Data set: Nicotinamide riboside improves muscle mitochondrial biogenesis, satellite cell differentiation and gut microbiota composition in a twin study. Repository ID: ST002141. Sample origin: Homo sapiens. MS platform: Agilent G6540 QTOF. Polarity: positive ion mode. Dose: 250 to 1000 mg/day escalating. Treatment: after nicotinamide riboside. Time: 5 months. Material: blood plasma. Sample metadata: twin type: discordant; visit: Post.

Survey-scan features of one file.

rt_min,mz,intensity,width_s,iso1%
2.12,272.235,4.6e2,7,-
2.12,659.510,4.4e2,14,-
2.12,325.203,4.2e2,6,-
2.13,391.342,7.1e2,14,-
2.13,656.311,6.2e2,4,-
2.13,224.130,5.4e2,4,-
2.13,115.086,5.2e2,5,-
2.14,139.123,1.5e3,16,-
2.14,577.208,6.2e2,4,-
2.14,460.282,5.0e2,5,-
2.15,226.180,1.0e3,16,-
2.15,999.540,7.6e2,4,53
2.15,166.072,7.2e2,4,-
2.15,157.170,5.0e2,25,-
2.15,1008.493,3.9e2,3,-
2.16,350.326,2.2e3,107,-
2.16,200.164,5.4e2,7,-
2.16,523.257,5.2e2,6,-
2.16,708.504,4.6e2,7,-
2.16,181.170,4.5e2,6,-
2.16,148.112,4.3e2,14,-
2.16,585.477,4.2e2,18,-
2.16,155.117,4.2e2,18,-
2.17,516.248,1.6e3,6,-
2.17,378.325,7.2e2,12,-
2.17,333.143,5.6e2,4,-
2.17,498.397,4.7e2,6,-
2.17,369.345,4.5e2,7,-
2.18,298.115,2.3e3,5,-
2.18,357.687,1.3e3,4,38
2.18,567.182,6.4e2,5,-
2.18,346.130,5.0e2,9,-
2.18,675.676,4.2e2,27,-
2.18,352.323,3.8e2,6,-
2.19,697.338,1.7e3,4,57
2.19,931.577,1.7e3,4,35
2.19,953.561,9.7e2,4,50
2.19,336.316,8.3e2,13,-
2.19,359.124,8.3e2,13,-
2.19,229.198,6.1e2,8,-
2.19,319.281,5.8e2,7,-
2.19,150.127,5.2e2,10,-
2.19,372.348,4.0e2,4,-
2.20,245.186,2.2e3,4,-
2.20,117.102,7.5e2,4,-
2.20,199.132,7.3e2,7,-
2.20,257.222,6.0e2,26,-
2.20,344.227,4.4e2,6,-
2.21,907.577,7.3e2,3,-
2.21,322.283,7.0e2,15,-
2.21,498.342,6.4e2,10,-
2.21,492.248,6.4e2,5,-
2.21,156.113,4.8e2,6,-
2.21,195.146,4.7e2,2,-
2.21,929.560,4.3e2,3,-
2.21,251.181,4.0e2,11,-
2.22,318.182,1.1e3,4,-
2.22,213.196,7.3e2,13,-
2.22,283.176,5.0e2,4,-
2.22,365.345,5.0e2,13,-
2.22,436.278,4.8e2,5,-
2.22,62.929,4.8e2,7,-
2.23,498.258,1.6e3,4,31
2.23,230.138,9.7e2,5,-
2.23,300.200,5.5e2,8,-
2.23,659.513,4.4e2,5,-
2.24,425.365,6.1e2,6,-
2.24,224.129,5.1e2,4,-
2.24,528.336,4.4e2,4,-
2.24,410.344,4.3e2,9,-
2.25,533.291,4.7e2,5,-
2.25,114.092,4.5e2,4,-
2.26,452.278,1.6e3,4,-
2.26,271.092,1.5e3,4,-
2.26,195.149,5.8e2,4,-
2.27,364.305,5.7e2,18,-
2.27,158.066,5.7e2,6,-
2.27,144.102,5.5e2,9,-
2.27,213.141,4.7e2,7,-
2.27,159.065,4.6e2,4,-
2.27,316.318,4.5e2,9,-
2.28,90.091,7.8e2,4,-
2.28,285.299,7.5e2,13,-
2.28,199.130,6.4e2,10,-
2.28,174.126,3.8e2,9,-
2.29,296.150,2.3e3,4,19
2.29,206.116,4.2e2,6,-
2.29,196.147,4.2e2,7,-
2.30,299.139,9.5e2,5,-
2.30,196.108,9.3e2,4,-
2.30,312.155,5.1e2,8,-
2.30,119.089,4.7e2,16,-
2.30,272.230,4.5e2,9,-
2.31,302.198,6.7e2,8,-
2.31,702.538,5.8e2,5,-
2.31,316.322,5.2e2,17,-
2.32,242.222,4.9e2,13,-
2.34,116.082,1.2e3,3,-
2.34,243.205,6.6e2,4,-
2.34,290.284,5.8e2,17,-
2.34,410.348,4.0e2,12,-
2.36,229.198,6.7e2,4,-
2.36,783.570,4.0e2,6,-
2.37,484.305,7.8e2,6,-
2.37,309.298,5.2e2,21,-
2.37,181.135,4.9e2,6,-
2.37,708.501,4.5e2,8,-
2.37,521.271,3.8e2,5,-
2.38,181.133,5.7e2,9,-
2.38,250.176,3.9e2,5,-
2.39,239.149,9.6e2,9,-
2.39,513.419,9.0e2,5,-
2.39,644.493,7.1e2,7,38
2.39,322.285,5.7e2,16,-
2.39,372.272,4.6e2,5,-
2.39,422.347,4.5e2,7,-
2.40,282.279,8.0e2,9,-
2.40,707.489,7.0e2,27,-
2.40,237.233,6.0e2,24,-
2.41,147.983,5.2e2,6,-
2.41,214.181,4.7e2,20,-
2.42,658.509,1.1e3,5,-
2.42,319.283,4.4e2,15,-
2.42,162.127,4.4e2,9,-
2.42,148.110,4.4e2,7,-
2.43,388.260,5.5e2,7,-
2.43,242.224,5.1e2,3,-
2.43,422.349,4.1e2,8,-
2.44,226.180,6.7e2,15,-
2.44,523.289,4.9e2,4,-
2.44,675.676,4.3e2,16,-
2.45,212.144,1.2e3,65,-
2.45,304.128,7.0e2,5,-
2.45,157.170,6.9e2,7,-
2.45,326.112,6.1e2,3,-
2.45,391.339,5.1e2,17,-
2.45,229.199,5.0e2,7,-
2.46,351.329,7.0e2,38,-
2.46,146.118,6.2e2,4,-
2.46,325.200,5.6e2,9,-
2.46,181.170,5.2e2,5,-
2.46,547.396,4.7e2,6,-
2.46,364.141,4.0e2,12,-
2.47,326.144,8.9e2,4,-
2.48,105.954,1.8e3,14,-
2.48,312.163,3.9e2,4,-
2.49,227.154,8.7e2,5,-
2.49,120.101,6.9e2,6,-
2.49,702.534,6.0e2,18,-
2.49,185.165,5.3e2,17,-
2.49,90.935,5.2e2,13,-
2.49,283.176,4.5e2,10,-
2.49,572.455,4.3e2,5,-
2.49,659.515,4.2e2,27,-
2.50,199.132,8.2e2,6,-
2.50,382.382,5.8e2,6,-
2.50,450.318,5.5e2,5,-
2.50,391.283,5.3e2,7,-
2.50,237.234,4.1e2,21,-
2.51,510.354,2.0e3,6,30
2.51,504.273,1.2e3,5,34
2.51,953.609,9.4e2,4,45
2.51,931.624,4.6e2,5,-
2.51,234.097,4.5e2,15,-
2.51,79.989,4.4e2,11,-
2.51,256.173,4.2e2,6,-
2.51,347.317,3.9e2,12,-
2.52,510.280,1.2e3,4,28
2.52,412.283,9.7e2,6,-
2.52,157.133,7.5e2,16,-
2.52,381.340,6.8e2,36,-
2.52,256.262,3.9e2,6,-
2.52,170.129,3.8e2,10,-
2.53,615.488,7.2e2,11,-
2.53,707.493,6.5e2,19,-
2.54,174.125,6.6e2,10,-
2.54,406.326,5.0e2,4,-
2.54,300.201,4.7e2,10,-
2.54,212.173,3.9e2,8,-
2.55,260.150,1.6e3,4,-
2.55,454.372,5.6e2,13,-
2.55,172.133,4.4e2,6,-
2.55,206.190,4.0e2,7,-
2.55,139.052,3.9e2,12,-
2.56,312.158,8.0e2,12,-
2.56,279.170,7.6e2,4,-
2.56,210.160,5.1e2,5,-
2.56,288.229,4.2e2,9,-
2.56,127.086,4.1e2,2,-
2.57,276.184,2.4e3,3,-
2.57,114.128,1.5e3,4,-
2.57,259.014,1.2e3,6,-
2.57,382.380,8.2e2,6,-
2.57,628.498,6.8e2,78,-
2.57,364.142,6.4e2,7,-
2.57,378.323,6.4e2,13,-
2.57,672.525,5.4e2,27,-
2.57,523.355,4.3e2,9,-
2.59,266.222,8.4e2,27,-
2.59,386.123,6.6e2,12,-
